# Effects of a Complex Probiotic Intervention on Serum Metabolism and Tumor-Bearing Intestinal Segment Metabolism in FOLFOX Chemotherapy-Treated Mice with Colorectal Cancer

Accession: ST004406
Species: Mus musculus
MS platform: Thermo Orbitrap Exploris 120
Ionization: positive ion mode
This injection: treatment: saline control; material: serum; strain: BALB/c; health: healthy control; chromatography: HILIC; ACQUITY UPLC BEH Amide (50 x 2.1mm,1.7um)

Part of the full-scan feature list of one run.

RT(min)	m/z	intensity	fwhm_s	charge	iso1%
1.26	132.677	1.8e5	21	-	-
1.26	132.899	1.6e5	19	-	-
1.26	883.540	1.6e5	11	-	-
1.26	1113.086	1.6e5	18	1	95
1.26	813.082	1.3e5	12	-	-
1.27	138.043	2.6e6	6	1	6
1.27	273.084	1.7e6	5	1	8
1.27	389.056	9.3e5	21	-	-
1.27	181.053	7.6e5	7	-	-
1.27	556.053	7.2e5	18	-	-
1.27	447.051	5.3e5	24	-	-
1.27	718.021	5.2e5	21	-	-
1.27	268.104	5.1e5	6	-	-
1.27	341.044	4.6e5	14	-	-
1.27	175.001	3.6e5	4	-	-
1.27	136.048	3.5e5	5	-	-
1.27	1032.083	3.3e5	14	-	-
1.27	346.038	2.2e5	11	-	-
1.27	558.051	1.9e5	11	-	-
1.27	152.022	1.8e5	3	-	-
1.27	154.072	1.7e5	11	-	-
1.27	179.036	1.7e5	7	-	-
1.27	1116.082	1.6e5	20	-	-
1.27	177.039	1.6e5	5	-	-
1.27	601.070	1.5e5	16	-	-
1.27	484.436	1.4e5	11	-	-
1.27	166.050	1.3e5	5	-	-
1.27	870.578	1.2e5	10	-	-
1.27	270.112	1.1e5	7	-	-
1.28	159.028	8.7e5	5	-	-
1.28	159.076	7.5e5	43	-	-
1.28	1113.587	5.6e5	19	1	110
1.28	716.024	4.5e5	22	-	-
1.28	714.028	2.8e5	15	-	-
1.28	371.167	2.5e5	3	-	-
1.28	496.421	2.1e5	41	-	-
1.28	1087.416	2.0e5	8	-	-
1.28	119.035	1.6e5	5	-	-
1.28	110.035	1.6e5	4	-	-
1.28	500.054	1.6e5	6	-	-
1.28	981.408	1.5e5	23	-	-
1.28	178.040	1.5e5	21	-	-
1.28	456.404	1.3e5	11	-	-
1.28	1194.585	1.3e5	11	-	-
1.28	143.064	1.2e5	7	-	-
1.30	129.066	9.8e5	27	-	-
1.30	100.039	5.8e5	11	-	-
1.30	311.548	2.1e5	18	-	-
1.30	997.746	2.0e5	19	-	-
1.30	724.013	1.7e5	13	-	-
1.30	346.999	1.6e5	15	-	-
1.30	730.069	1.4e5	12	-	-
1.30	524.370	1.2e5	4	-	-
1.30	205.086	1.2e5	25	-	-
1.30	160.060	1.2e5	15	-	-
1.30	1089.412	1.1e5	9	-	-
1.31	258.108	7.6e5	7	-	-
1.31	259.092	2.1e5	5	-	-
1.31	925.078	1.9e5	13	-	-
1.31	506.323	1.5e5	9	-	-
1.31	980.576	1.3e5	7	-	-
1.31	482.324	1.2e5	13	-	-
1.31	304.108	1.1e5	9	-	-
1.32	112.050	9.1e5	7	-	-
1.32	1035.078	4.0e5	31	1	62
1.32	553.558	2.2e5	12	-	-
1.32	1115.081	1.7e5	17	-	-
1.32	126.055	1.2e5	14	-	-
1.32	1090.076	1.1e5	11	-	-
1.32	717.143	1.0e5	9	-	-
1.33	472.555	2.3e5	7	-	-
1.33	979.412	1.9e5	5	-	-
1.33	449.048	1.9e5	20	-	-
1.33	365.550	1.8e5	19	-	-
1.33	1109.592	1.6e5	27	-	-
1.33	338.341	1.5e5	19	-	-
1.33	880.063	1.4e5	17	-	-
1.33	72.044	1.2e5	16	-	-
1.33	1195.585	1.0e5	11	-	-
1.34	263.102	4.9e5	4	-	-
1.34	1118.577	2.1e5	17	1	45
1.34	997.082	2.0e5	21	-	-
1.34	473.554	1.7e5	23	-	-
1.34	454.389	1.6e5	12	-	-
1.34	142.086	1.2e5	15	-	-
1.34	325.104	1.2e5	3	-	-
1.34	907.411	1.1e5	11	-	-
1.34	394.048	1.0e5	13	-	-
1.34	241.086	9.9e4	9	-	-
1.34	213.077	8.6e4	5	-	-
1.34	87.512	8.4e4	5	-	-
1.35	1110.590	3.2e5	19	-	-
1.35	927.076	1.7e5	19	-	-
1.35	910.740	1.6e5	9	-	-
1.35	909.408	1.6e5	29	-	-
1.35	213.148	8.9e4	6	-	-
1.36	143.081	1.9e5	6	-	-
1.36	1068.418	1.4e5	9	-	-
1.36	820.404	1.2e5	11	-	-
1.36	908.077	1.1e5	9	-	-
1.36	882.543	1.0e5	5	-	-
1.36	474.552	8.8e4	5	-	-
1.36	979.579	7.8e4	4	-	-
1.37	471.556	1.6e5	23	-	-
1.38	174.128	1.3e5	24	-	-
1.39	1086.086	1.7e5	21	-	-
1.41	158.117	1.7e5	3	-	-
1.41	911.405	9.4e4	5	-	-
1.41	728.004	9.0e4	7	-	-
1.42	562.524	8.9e4	5	-	-
1.42	802.071	7.7e4	7	-	-
1.43	448.342	1.3e6	12	-	-
1.43	686.201	1.9e5	57	-	-
1.43	758.222	1.4e5	38	-	-
1.43	976.085	1.3e5	7	-	-
1.44	226.082	2.3e6	6	1	10
1.44	183.051	2.1e5	5	-	-
1.44	450.357	1.2e5	8	-	-
1.44	929.073	1.1e5	10	-	-
1.45	1086.752	1.8e5	23	-	-
1.45	208.071	1.6e5	4	-	-
1.45	536.165	1.3e5	56	-	-
1.45	731.399	8.7e4	8	-	-
1.46	90.410	9.1e5	4	-	-
1.46	775.574	7.3e5	12	1	61
1.46	449.345	4.1e5	11	-	-
1.46	87.044	2.0e5	3	-	-
1.46	190.061	1.4e5	4	-	-
1.46	1141.084	1.0e5	3	-	-
1.47	428.374	1.7e6	9	1	30
1.47	452.373	1.6e5	11	-	-
1.47	687.200	9.5e4	5	-	-
1.48	90.521	7.3e5	4	-	-
1.48	1069.084	1.5e5	9	-	-
1.48	980.745	1.5e5	10	-	-
1.48	421.549	9.8e4	13	-	-
1.49	90.186	7.1e5	3	-	-
1.49	290.128	2.0e5	3	-	-
1.49	730.734	1.0e5	7	-	-
1.49	732.065	1.0e5	4	-	-
1.49	292.144	8.4e4	4	-	-
1.51	90.410	2.2e6	3	-	-
1.51	273.102	1.5e5	3	-	-
1.51	253.128	1.1e5	6	-	-
1.51	270.154	1.0e5	5	-	-
1.51	185.071	7.7e4	8	-	-
1.52	803.606	2.3e6	11	1	52
1.52	198.062	7.2e5	5	-	-
1.52	176.078	2.4e5	5	-	-
1.52	801.587	2.0e5	6	1	65
1.52	446.326	1.7e5	7	-	-
1.52	277.216	1.6e5	18	-	-
1.52	89.290	9.4e4	8	-	-
1.52	908.078	8.0e4	4	-	-
1.53	159.051	2.1e6	5	1	4
1.53	116.045	7.4e5	5	-	-
1.53	839.700	3.3e5	13	1	60
1.53	203.015	3.2e5	5	-	-
1.53	89.514	2.9e5	12	-	-
1.53	829.619	2.7e5	11	1	62
1.53	181.033	1.5e5	7	-	-
1.53	218.989	1.1e5	3	-	-
1.53	807.536	8.5e4	3	-	-
1.54	834.653	6.0e5	13	-	-
1.54	831.637	4.8e5	13	1	57
1.54	827.602	1.5e5	11	-	-
1.54	89.625	1.5e5	12	-	-
1.54	295.226	1.2e5	9	-	-
1.54	88.112	8.2e4	6	-	-
1.54	179.063	7.7e4	14	-	-
1.55	166.072	1.2e6	5	-	-
1.55	791.604	2.9e5	13	-	-
1.55	414.358	2.5e5	8	-	-
1.55	841.715	2.3e5	13	-	-
1.55	133.079	7.8e4	5	-	-
1.56	424.342	2.4e6	9	1	28
1.56	90.297	9.3e5	5	-	-
1.56	89.738	7.1e5	10	-	-
1.56	87.295	4.1e5	4	-	-
1.56	89.849	3.4e5	10	-	-
1.56	1115.083	1.1e5	7	-	-
1.57	836.669	1.1e6	10	-	-
1.57	833.651	1.1e6	13	-	-
1.57	838.683	1.3e5	10	-	-
1.57	177.066	9.6e4	5	-	-
1.57	203.423	8.7e4	7	-	-
1.57	555.555	7.9e4	5	-	-
1.58	827.700	1.1e6	9	1	56
1.58	398.326	8.9e5	8	1	26
1.58	793.621	7.5e5	9	1	50
1.58	422.326	2.1e5	8	-	-
1.58	792.610	1.6e5	10	-	-
1.58	819.738	1.5e5	5	-	-
1.58	910.073	1.3e5	5	-	-
1.58	842.718	1.3e5	11	-	-
1.58	850.625	1.3e5	7	-	-
1.58	392.051	1.1e5	7	-	-
1.59	133.072	1.5e6	5	-	-
1.59	825.684	5.5e5	9	1	41
1.59	155.054	3.1e5	5	-	-
1.59	821.651	3.0e5	9	-	-
1.59	819.636	1.0e5	8	-	-
1.59	954.576	1.0e5	4	-	-
1.59	79.119	7.7e4	7	-	-
1.61	90.521	2.7e6	9	-	-
1.61	835.665	2.0e6	11	-	-
1.61	271.092	7.6e5	7	-	-
1.61	837.675	3.6e5	12	-	-
1.61	90.744	1.2e5	5	-	-
1.61	1089.414	1.1e5	6	-	-
1.61	1034.582	9.7e4	5	-	-
1.61	70.029	9.0e4	17	-	-
1.62	102.128	2.8e6	38	1	7
1.62	90.186	2.4e6	9	-	-
1.62	90.297	1.2e6	5	-	-
1.62	88.852	6.8e5	11	-	-
1.62	90.633	6.4e5	9	-	-
1.62	88.964	3.2e5	8	-	-
1.62	780.608	3.1e5	12	-	-
1.62	1088.083	2.0e5	16	-	-
1.62	151.061	1.9e5	19	-	-
1.62	998.413	1.9e5	26	-	-
1.62	823.664	1.6e5	7	-	-
1.62	177.039	9.0e4	13	-	-
1.63	782.623	9.3e5	10	-	-
1.63	464.386	2.4e5	9	-	-
1.63	89.962	2.3e5	9	-	-
1.63	795.631	1.8e5	9	-	-
1.63	822.652	1.5e5	10	-	-
1.63	997.746	1.4e5	4	-	-
1.64	396.310	4.0e5	8	1	35
1.64	87.407	3.6e5	10	-	-
1.64	394.294	3.5e5	8	1	32
1.64	1068.417	1.1e5	6	-	-
1.64	118.068	8.6e4	5	-	-
1.65	78.175	6.7e5	3	-	-
1.65	121.032	1.6e5	25	-	-
1.65	712.567	1.4e5	4	-	-
1.65	279.093	1.1e5	5	-	-
1.66	81.290	9.3e5	3	-	-
1.66	130.065	6.7e5	7	-	-
1.66	500.054	1.7e5	9	-	-
1.66	338.341	1.2e5	5	-	-
1.66	386.326	1.1e5	6	-	-
1.67	78.286	9.0e5	3	-	-
1.67	180.088	1.0e5	3	-	-
1.68	128.070	3.4e5	15	-	-
1.69	79.452	1.3e6	9	-	-
1.69	112.050	1.0e6	4	-	-
1.69	78.786	5.6e5	11	-	-
1.69	302.088	4.8e5	12	-	-
1.69	84.081	4.4e5	21	-	-
1.69	157.076	2.1e5	4	-	-
1.69	270.154	1.9e5	3	-	-
1.70	771.638	2.6e6	4	1	55
1.70	797.652	2.3e6	10	1	54
1.70	781.620	2.2e6	9	-	-
1.70	118.032	1.8e6	6	-	-
1.70	733.994	1.5e6	3	-	-
1.70	803.660	1.1e6	7	1	46
1.70	87.295	1.1e6	9	-	-
1.70	810.600	1.0e6	12	-	-
1.70	784.584	9.2e5	12	-	-
1.70	769.615	9.0e5	3	-	-
1.70	84.404	8.1e5	3	-	-
1.70	902.569	7.7e5	2	-	-
1.70	84.181	7.6e5	3	-	-
1.70	737.990	7.1e5	3	-	-
1.70	81.513	6.9e5	2	-	-
1.70	78.171	6.8e5	7	-	-
1.70	116.070	6.5e5	10	-	-
1.70	767.603	5.6e5	2	-	-
1.70	779.604	5.4e5	14	-	-
1.70	741.588	4.8e5	2	-	-
1.70	777.594	4.7e5	3	-	-
1.70	82.847	4.7e5	3	-	-
1.70	360.976	4.3e5	3	-	-
1.70	84.292	4.2e5	3	-	-
1.70	807.569	4.0e5	2	-	-
1.70	84.516	3.7e5	3	-	-
1.70	80.842	3.4e5	3	-	-
1.70	87.071	3.4e5	6	-	-
1.70	84.286	3.1e5	4	-	-
1.70	84.044	2.9e5	4	-	-
1.70	87.519	2.9e5	10	-	-
1.70	158.060	2.8e5	5	-	-
1.72	81.066	2.9e6	5	-	-
1.72	769.560	2.7e6	4	1	48
1.72	78.063	2.6e6	3	-	-
1.72	76.618	2.3e6	3	-	-
1.72	580.432	2.3e6	4	-	-
1.72	536.406	1.6e6	5	1	36
1.72	787.605	1.6e6	11	1	71
1.72	115.086	1.4e6	5	-	-
1.72	851.637	1.4e6	3	-	-
1.72	81.177	1.2e6	5	-	-
1.72	751.575	1.2e6	4	1	59
1.72	298.114	1.2e6	4	-	-
1.72	739.574	1.0e6	4	1	43
1.72	166.072	7.6e5	4	-	-
1.72	862.627	5.6e5	4	-	-
1.72	708.593	4.2e5	7	-	-
1.72	218.092	4.1e5	11	-	-
1.72	436.354	3.9e5	4	-	-
1.72	99.091	3.0e5	4	-	-
1.72	144.065	2.4e5	14	-	-
1.72	358.295	2.3e5	4	-	-
1.73	368.279	1.6e6	5	-	-
1.73	1073.832	1.1e6	5	2	100
1.73	767.543	1.0e6	4	1	58
1.73	1079.860	9.6e5	3	-	-
1.73	777.492	9.5e5	3	-	-
1.73	281.149	8.9e5	3	-	-
1.73	80.729	4.3e5	6	-	-
1.73	762.589	3.4e5	5	-	-
1.73	130.050	2.4e5	14	-	-
1.74	126.066	1.5e6	5	-	-
1.74	79.733	1.3e6	5	-	-
1.74	509.380	1.0e6	5	-	-
1.74	781.549	9.3e5	5	-	-
1.74	713.556	6.1e5	7	-	-
1.74	476.306	5.0e5	10	-	-
1.74	610.184	4.6e5	70	1	62
1.74	162.066	4.1e5	9	-	-
1.74	242.113	3.9e5	4	-	-
1.74	130.159	3.8e5	10	-	-
1.74	785.593	3.2e5	7	-	-
1.74	104.107	2.9e5	9	-	-
1.75	687.542	1.3e6	7	-	-
1.75	1084.823	9.7e5	3	2	101
1.75	703.082	9.3e5	5	3	157
1.75	155.174	8.2e5	3	-	-
1.75	806.570	7.2e5	11	-	-
1.75	79.844	4.7e5	5	-	-
1.75	526.430	3.4e5	5	-	-
1.75	70.029	2.7e5	8	-	-
1.76	739.512	2.3e6	7	1	45
1.76	174.102	1.4e6	5	-	-
1.76	80.618	1.1e6	5	-	-
1.76	714.564	1.0e6	6	-	-
1.76	1065.346	9.4e5	3	2	201
1.76	182.048	9.3e5	3	-	-
1.76	1076.838	9.1e5	4	-	-
1.76	699.540	7.9e5	7	-	-
1.76	176.018	7.4e5	5	-	-
1.76	302.214	5.9e5	5	-	-
1.76	684.202	4.1e5	68	-	-
1.76	175.890	3.8e5	5	-	-
1.76	82.504	3.6e5	6	-	-
1.76	392.278	3.4e5	7	-	-
1.76	574.384	3.2e5	3	-	-
1.77	571.354	1.4e6	6	-	-
1.77	371.264	1.2e6	5	2	43
1.77	78.510	9.9e5	6	-	-
1.77	175.896	8.8e5	7	-	-
1.77	636.496	8.7e5	6	1	36
1.77	86.096	8.1e5	6	-	-
1.77	131.081	6.4e5	5	-	-
1.77	76.841	6.3e5	5	-	-
1.77	176.146	4.3e5	6	-	-
1.77	174.128	4.3e5	5	-	-
1.77	391.777	4.1e5	4	-	-
1.77	74.060	2.9e5	11	-	-
1.77	176.142	2.1e5	4	-	-
1.78	76.729	3.0e6	5	-	-
1.78	572.372	1.7e6	6	-	-
1.78	721.540	6.8e5	5	-	-
1.78	140.118	3.9e5	9	-	-
1.79	711.541	2.5e6	6	1	48
1.79	1111.672	2.0e6	5	1	65
1.79	344.279	1.8e6	5	1	27
1.79	727.515	1.8e6	7	1	46
1.79	622.479	1.2e6	6	1	45
1.79	540.392	1.2e6	5	-	-
1.79	267.133	6.9e5	3	-	-
1.79	1135.668	5.8e5	3	-	-
1.79	590.380	5.4e5	3	-	-
1.80	582.295	2.8e6	5	1	29
1.80	300.199	1.9e6	5	1	25
1.80	590.322	1.9e6	6	1	38
1.80	75.061	1.6e6	5	-	-
1.80	673.526	1.2e6	6	1	60
1.80	634.481	1.2e6	5	1	46
1.80	70.065	1.1e6	8	-	-
1.80	827.661	9.2e5	11	1	53
1.80	697.524	8.4e5	4	-	-
1.80	632.945	8.2e5	3	-	-
1.80	75.172	6.9e5	5	-	-
1.80	688.544	6.2e5	7	-	-
1.80	713.496	5.2e5	5	-	-
1.80	98.975	4.5e5	11	-	-
1.80	283.173	2.4e5	4	-	-
1.81	506.360	2.7e6	5	1	33
1.81	494.360	2.4e6	5	1	26
1.81	1131.826	1.8e6	4	1	51
1.81	661.527	1.5e6	5	1	49
1.81	108.055	1.2e6	14	-	-
1.81	118.032	1.1e6	8	-	-
1.81	1129.809	9.7e5	3	-	-
1.81	342.264	8.3e5	5	-	-
